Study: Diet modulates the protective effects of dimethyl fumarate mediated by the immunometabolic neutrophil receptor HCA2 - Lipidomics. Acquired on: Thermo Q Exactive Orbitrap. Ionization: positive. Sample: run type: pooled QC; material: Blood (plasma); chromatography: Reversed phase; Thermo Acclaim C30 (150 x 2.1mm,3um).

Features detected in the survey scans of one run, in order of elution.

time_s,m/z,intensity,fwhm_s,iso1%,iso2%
159,337.271,1.5e6,18,-,-
161,1580.977,7.8e6,13,-,-
161,1321.815,6.0e6,8,-,-
161,1078.626,5.4e6,14,52,-
161,1077.622,4.9e6,16,-,-
164,1062.151,3.9e6,19,52,-
164,1021.621,3.2e6,16,-,-
164,997.619,3.0e6,7,-,-
164,722.956,2.8e6,21,-,-
164,298.344,1.6e6,9,-,-
164,811.759,1.4e6,18,-,-
165,478.290,7.4e6,11,27,-
165,558.292,7.3e6,13,32,-
168,483.245,1.1e7,14,27,-
168,1112.664,2.3e6,9,-,-
168,854.866,1.5e6,9,-,-
170,508.336,1.2e7,11,28,-
170,789.245,2.9e6,21,-,-
170,745.721,2.1e6,10,85,-
170,811.258,1.8e6,18,-,-
170,822.264,1.6e6,16,-,-
170,530.318,1.3e6,9,-,-
170,800.001,1.3e6,14,-,-
170,1081.336,1.0e6,11,-,-
172,1037.647,1.0e7,11,69,-
172,811.008,1.5e6,21,-,-
172,688.443,1.4e6,14,179,-
172,678.929,1.3e6,16,-,-
172,870.793,1.0e6,14,-,-
172,840.190,8.9e5,9,-,-
172,1140.701,7.4e5,9,-,-
174,400.339,6.0e6,9,21,-
174,534.292,4.2e6,19,32,24
174,1091.694,3.9e6,12,-,-
174,1115.694,3.1e6,9,74,-
174,1002.291,2.6e6,14,-,-
174,1113.676,2.6e6,14,54,-
174,959.608,2.5e6,21,-,-
174,800.252,2.4e6,14,-,-
174,674.102,2.2e6,14,-,-
174,1137.678,2.0e6,9,47,-
174,659.092,1.8e6,14,111,-
174,712.703,1.8e6,15,-,-
174,703.118,1.6e6,14,103,-
174,833.272,1.5e6,9,-,-
174,779.495,1.3e6,12,-,-
174,1002.136,1.1e6,16,-,-
174,586.305,1.0e6,12,-,-
174,863.318,1.0e6,10,-,-
176,592.333,1.1e7,12,26,-
176,767.232,3.7e6,14,53,-
176,528.341,3.5e6,19,46,-
176,745.471,3.4e6,19,-,-
176,913.585,3.3e6,10,129,-
176,987.616,3.3e6,10,112,-
176,789.497,2.9e6,16,50,-
176,756.477,2.7e6,21,-,-
176,766.982,2.1e6,18,-,-
176,584.307,1.9e6,9,-,-
176,789.747,1.8e6,16,-,-
176,533.260,1.7e6,9,-,-
176,757.232,1.6e6,14,-,-
176,768.493,1.6e6,29,-,-
176,905.567,1.6e6,12,-,-
176,701.949,1.5e6,10,-,-
176,1075.666,1.3e6,16,-,-
176,608.307,1.2e6,9,-,-
176,822.767,1.2e6,16,-,-
176,756.980,1.2e6,14,-,-
176,905.902,1.0e6,9,-,-
176,922.904,9.8e5,11,-,-
179,884.555,8.4e6,15,96,-
179,913.905,7.8e6,21,125,-
179,928.580,6.5e6,23,155,-
179,811.512,6.2e6,34,45,-
179,891.571,5.3e6,14,67,-
179,943.255,5.0e6,19,156,-
179,869.557,4.6e6,17,85,-
179,745.220,3.7e6,21,48,-
179,734.213,3.7e6,25,51,-
179,957.931,3.4e6,23,191,-
179,615.066,3.4e6,11,-,-
179,825.531,3.0e6,22,101,-
179,701.194,3.0e6,25,-,-
179,935.595,2.9e6,10,-,-
179,777.988,2.6e6,16,120,-
179,733.963,2.5e6,19,122,-
179,973.610,2.3e6,15,-,-
179,644.417,2.3e6,21,143,-
179,630.411,1.9e6,12,-,-
179,849.863,1.9e6,16,-,-
179,886.900,1.8e6,10,-,-
179,959.942,1.8e6,12,-,-
179,861.541,1.8e6,14,-,-
179,957.609,1.5e6,13,93,-
182,459.245,1.0e7,21,26,-
182,841.197,9.8e6,17,-,-
182,899.230,8.7e6,19,133,-
182,869.879,7.9e6,24,178,-
182,855.204,7.7e6,29,143,-
182,426.355,6.0e6,12,-,-
182,973.275,5.5e6,19,32,-
182,712.201,5.5e6,17,-,-
182,847.544,5.1e6,17,61,-
182,796.502,4.6e6,28,24,-
182,701.446,4.2e6,17,-,-
182,915.918,3.6e6,26,-,-
182,820.179,3.6e6,19,-,-
182,811.846,3.5e6,28,-,-
182,841.871,3.0e6,17,-,-
182,690.188,3.0e6,25,-,-
182,930.927,2.7e6,17,-,-
182,835.187,2.4e6,17,-,-
182,782.497,2.4e6,25,-,-
182,908.562,2.3e6,14,-,-
182,871.891,2.2e6,31,-,-
182,690.439,2.1e6,13,-,-
182,820.512,2.1e6,19,-,-
184,496.307,7.3e6,14,-,-
184,840.528,5.4e6,30,167,-
184,959.271,4.9e6,17,-,-
184,930.592,3.4e6,14,-,-
184,1014.150,3.4e6,14,-,-
184,826.856,3.1e6,25,-,-
184,812.180,2.3e6,29,125,-
184,1027.159,1.9e6,20,-,-
184,756.728,1.6e6,25,-,-
184,1296.807,1.5e6,17,-,-
188,1486.998,9.2e6,11,78,-
188,1262.318,6.9e6,11,-,-
188,1522.487,3.5e6,11,-,-
188,767.152,3.0e6,25,-,-
188,864.538,2.9e6,23,-,-
188,723.458,2.8e6,29,71,-
188,797.844,2.1e6,27,-,-
191,1534.993,6.5e6,14,133,69
191,1029.621,5.0e6,17,-,-
191,825.853,4.8e6,26,204,-
191,841.531,4.3e6,27,38,-
191,1274.819,3.7e6,11,-,-
191,842.206,2.7e6,23,-,-
191,803.518,1.9e6,23,-,-
191,805.506,1.8e6,30,140,-
191,313.271,1.7e6,17,-,-
191,1031.641,1.6e6,24,-,-
193,572.368,9.9e6,17,43,-
193,454.290,8.3e6,11,-,-
193,811.177,5.4e6,31,-,-
193,782.162,4.0e6,28,42,-
193,796.836,3.8e6,28,83,-
196,1561.007,7.8e6,11,-,-
196,511.386,4.7e6,11,44,-
196,767.485,2.1e6,11,121,-
196,339.287,1.5e6,11,-,-
199,551.377,4.7e6,17,27,-
202,485.260,1.1e7,17,28,-
202,480.305,6.5e6,11,18,-
202,487.349,6.5e6,12,-,-
202,733.141,5.3e6,17,109,-
202,560.308,3.9e6,17,29,-
202,747.817,3.1e6,22,138,-
202,1069.187,2.6e6,17,-,-
202,1047.171,2.6e6,11,78,-
202,763.160,2.5e6,14,-,-
202,1031.693,2.2e6,17,-,-
202,651.427,2.0e6,14,-,-
202,680.779,1.9e6,8,-,-
202,612.320,1.2e6,14,-,-
202,914.549,1.1e6,14,-,-
204,689.115,1.1e7,20,111,-
204,540.362,1.0e7,11,29,-
204,703.790,9.2e6,17,111,-
204,718.466,7.8e6,14,112,-
204,1002.643,5.5e6,17,110,-
204,1024.657,4.3e6,14,93,-
204,870.522,3.8e6,17,81,-
204,879.570,2.9e6,14,100,-
204,1091.695,2.9e6,17,-,-
204,892.535,2.7e6,17,-,-
204,1053.674,2.4e6,11,-,-
204,923.596,1.9e6,17,-,-
204,901.582,1.8e6,26,140,-
204,884.022,1.7e6,11,-,-
204,621.741,1.5e6,14,77,-
207,958.617,1.2e7,17,96,-
207,980.630,8.5e6,23,98,-
207,848.509,4.1e6,14,84,-
207,826.495,3.7e6,17,110,-
207,857.557,2.9e6,17,102,-
207,839.995,2.9e6,14,62,-
207,817.982,2.8e6,14,81,-
207,862.009,2.4e6,14,78,-
207,636.752,1.5e6,17,-,-
207,607.067,9.4e5,17,114,-
207,586.324,7.2e5,17,-,-
207,568.335,5.2e5,17,-,-
210,570.349,8.1e6,14,30,-
210,480.341,5.9e6,11,28,-
210,804.483,4.1e6,14,87,-
210,862.051,3.5e6,17,93,-
210,782.469,3.0e6,14,75,-
210,813.530,2.8e6,17,76,-
210,795.969,2.8e6,17,114,-
210,835.544,2.8e6,19,132,-
210,906.075,2.5e6,14,68,-
210,773.956,2.3e6,19,85,-
210,751.943,1.8e6,17,70,-
210,511.276,1.3e6,11,-,-
210,928.592,1.2e6,17,73,-
210,760.458,1.2e6,14,95,-
210,592.726,8.9e5,14,-,-
210,809.469,6.3e5,11,-,-
210,702.530,6.3e5,11,-,-
210,828.598,5.9e5,14,-,-
210,824.479,5.9e5,20,-,-
210,596.057,5.0e5,14,-,-
210,956.556,4.5e5,14,-,-
213,601.063,1.2e7,20,86,-
213,840.038,3.9e6,17,62,-
213,884.065,2.4e6,14,49,-
213,791.519,1.6e6,17,127,-
213,769.505,1.5e6,20,70,-
213,598.383,1.2e6,17,-,-
213,747.493,8.5e5,14,96,-
213,729.931,8.0e5,11,-,-
213,912.574,6.2e5,20,-,-
213,787.501,6.0e5,11,-,-
213,566.373,5.3e5,17,-,-
213,912.530,4.8e5,14,-,-
213,891.064,4.7e5,14,-,-
215,586.388,7.0e6,23,80,-
215,818.025,5.1e6,17,71,-
215,796.013,3.5e6,17,115,-
215,445.266,1.7e6,11,-,-
215,610.064,9.4e5,22,-,-
215,1137.516,7.3e5,17,106,-
215,730.476,6.5e5,22,-,-
215,639.747,6.4e5,17,-,-
215,846.534,5.2e5,14,-,-
215,725.479,3.9e5,17,-,-
215,743.475,3.6e5,14,-,-
218,760.500,1.0e7,14,75,-
218,532.334,9.1e6,14,27,5
218,571.712,3.1e6,14,112,-
218,473.261,2.7e6,17,27,-
218,773.999,2.6e6,20,84,-
218,1125.517,1.7e6,12,-,-
218,492.341,1.4e6,17,-,-
218,1194.697,1.3e6,23,50,-
218,1282.748,1.1e6,17,52,-
218,557.037,1.0e6,20,124,-
218,1238.721,1.0e6,20,65,-
218,1097.522,8.5e5,12,-,-
218,1150.670,8.4e5,23,-,-
218,570.454,6.7e5,9,-,-
218,548.309,5.9e5,14,-,-
218,1111.502,4.4e5,14,-,-
221,738.488,5.3e6,17,87,-
221,751.987,1.9e6,14,86,-
221,614.177,1.8e6,21,41,-
221,684.160,1.1e6,18,-,-
221,1232.342,5.8e5,11,-,-
221,656.164,5.5e5,11,-,-
221,706.141,5.2e5,16,-,-
224,536.368,6.2e6,13,30,-
224,369.381,3.8e6,11,-,-
224,676.230,3.8e6,21,41,9
224,716.475,3.0e6,14,69,-
224,530.355,2.2e6,11,35,-
224,694.462,1.7e6,13,69,-
224,558.350,1.5e6,16,-,-
224,657.199,1.1e6,14,46,-
224,672.448,1.1e6,13,64,-
224,1106.645,7.9e5,17,51,-
224,632.167,7.1e5,24,-,-
224,601.331,6.0e5,11,-,-
224,698.212,6.0e5,11,-,-
224,1062.621,5.5e5,11,-,-
224,729.975,5.2e5,20,-,-
224,730.976,4.0e5,17,-,-
227,554.173,6.9e6,7,-,-
227,371.099,6.0e6,7,-,-
227,355.067,2.6e6,7,-,-
227,556.170,2.0e6,7,-,-
227,900.571,4.6e5,19,-,-
227,885.896,3.7e5,13,-,-
229,855.875,5.2e5,10,-,-
232,1139.535,8.1e6,16,72,22
232,650.436,4.1e6,11,31,-
232,574.383,3.5e6,12,29,-
232,428.371,3.0e6,9,-,-
232,760.573,2.9e6,8,-,-
232,1161.517,2.9e6,9,78,35
232,256.298,5.0e5,32,-,-
234,562.324,7.7e6,25,-,-
234,614.337,3.6e6,9,-,-
234,891.350,1.5e6,9,-,-
236,1137.698,7.5e6,20,54,-
236,808.030,4.2e6,18,77,-
238,1365.385,4.6e6,16,97,-
238,2116.423,4.5e6,8,-,-
238,1104.207,2.5e6,15,86,-
238,1099.693,1.7e6,16,-,-
238,1045.710,1.6e6,16,-,-
238,1067.698,1.6e6,15,-,-
240,1572.093,8.7e6,8,-,-
240,1085.684,6.4e6,11,57,23
240,1596.080,4.0e6,8,-,-
240,1059.221,3.6e6,13,-,-
240,1628.067,3.2e6,8,-,-
240,1059.723,2.1e6,16,-,-
240,341.302,2.0e6,18,-,-
240,261.929,1.5e6,8,-,-
243,1661.057,3.2e6,16,100,-
243,1098.692,1.2e6,11,-,-
243,342.306,8.8e5,20,-,-
245,482.321,1.2e7,13,26,-
245,1095.727,5.5e6,13,-,-
245,1005.681,4.4e6,13,-,-
245,1103.704,4.1e6,11,-,-
247,548.355,9.2e6,10,12,-
247,563.328,2.7e6,24,-,-
247,1027.664,2.6e6,14,-,-
247,1049.647,1.8e6,6,-,-
247,452.392,1.5e6,6,-,-
249,572.365,7.2e6,10,32,-
249,614.337,4.3e6,9,-,-
249,594.409,3.5e6,8,31,-
249,913.332,1.4e6,7,-,-
249,513.292,1.3e6,5,-,-
249,391.340,1.0e6,5,-,-
249,891.351,9.7e5,7,-,-
249,848.570,9.2e5,5,-,-
249,828.049,8.7e5,5,-,-
249,408.366,5.0e5,5,-,-
251,616.391,1.7e6,7,24,-
251,497.340,1.0e6,12,-,-
251,520.338,1.0e6,21,-,-
251,544.335,9.0e5,10,-,-
251,465.232,6.5e5,6,-,-
251,604.309,5.2e5,6,-,-
251,740.547,5.0e5,6,-,-
251,676.232,3.3e5,8,-,-
251,542.319,3.1e5,6,-,-
251,813.350,2.9e5,7,-,-
251,744.169,2.3e5,7,-,-
252,576.399,1.4e6,8,31,-
252,338.340,4.4e5,43,-,-
252,750.311,3.0e5,7,-,-
252,347.314,2.2e5,7,-,-
254,793.623,4.8e6,7,50,-
254,408.306,3.8e6,7,27,-
254,771.642,3.5e6,6,48,15
254,424.280,1.5e6,9,18,-
254,362.301,1.4e6,7,21,-
254,266.171,1.3e6,7,15,-
254,406.290,1.2e6,7,-,-
254,250.176,6.0e5,9,-,-
254,686.538,3.4e5,6,-,-
254,368.314,2.6e5,6,-,-
254,617.462,2.1e5,6,-,-
255,628.192,4.3e6,9,52,37
255,366.217,1.6e6,7,-,-
255,368.214,6.9e5,7,22,-
255,371.099,3.4e5,7,-,-
255,642.512,3.2e5,6,-,-
257,299.137,4.7e5,7,-,-
257,1130.612,3.3e5,6,62,-
257,355.068,3.0e5,7,-,-
257,996.671,2.7e5,10,123,-
258,585.268,1.9e6,9,37,7
258,508.375,1.1e6,11,25,-
258,607.250,4.1e5,9,43,-
258,629.231,4.1e5,9,35,-
258,651.214,3.0e5,9,41,-
259,664.452,2.2e5,13,36,-
261,440.291,2.8e5,11,-,-
261,576.340,2.4e5,9,-,-
261,707.504,2.4e5,12,37,-
261,952.645,2.3e5,16,-,-
263,560.367,5.2e6,10,31,6
263,501.293,1.0e6,11,28,-
263,473.299,4.2e5,11,21,-
264,510.390,8.6e6,11,30,5
264,489.311,1.3e6,9,32,-
264,896.611,1.1e6,6,70,-
264,532.372,1.0e6,11,28,-
264,511.293,9.6e5,9,32,-
264,520.374,6.0e5,11,35,-
264,602.416,5.6e5,11,35,-
264,536.406,5.3e5,11,31,-
264,874.630,5.2e5,6,-,-
264,466.328,5.1e5,9,22,-
264,564.401,3.5e5,14,36,-
264,334.307,3.0e5,11,-,-
264,628.354,2.9e5,11,-,-
266,793.625,8.1e6,9,48,14
266,771.643,5.7e6,7,54,14
266,710.196,2.2e6,7,57,41
266,362.301,1.4e6,9,28,-
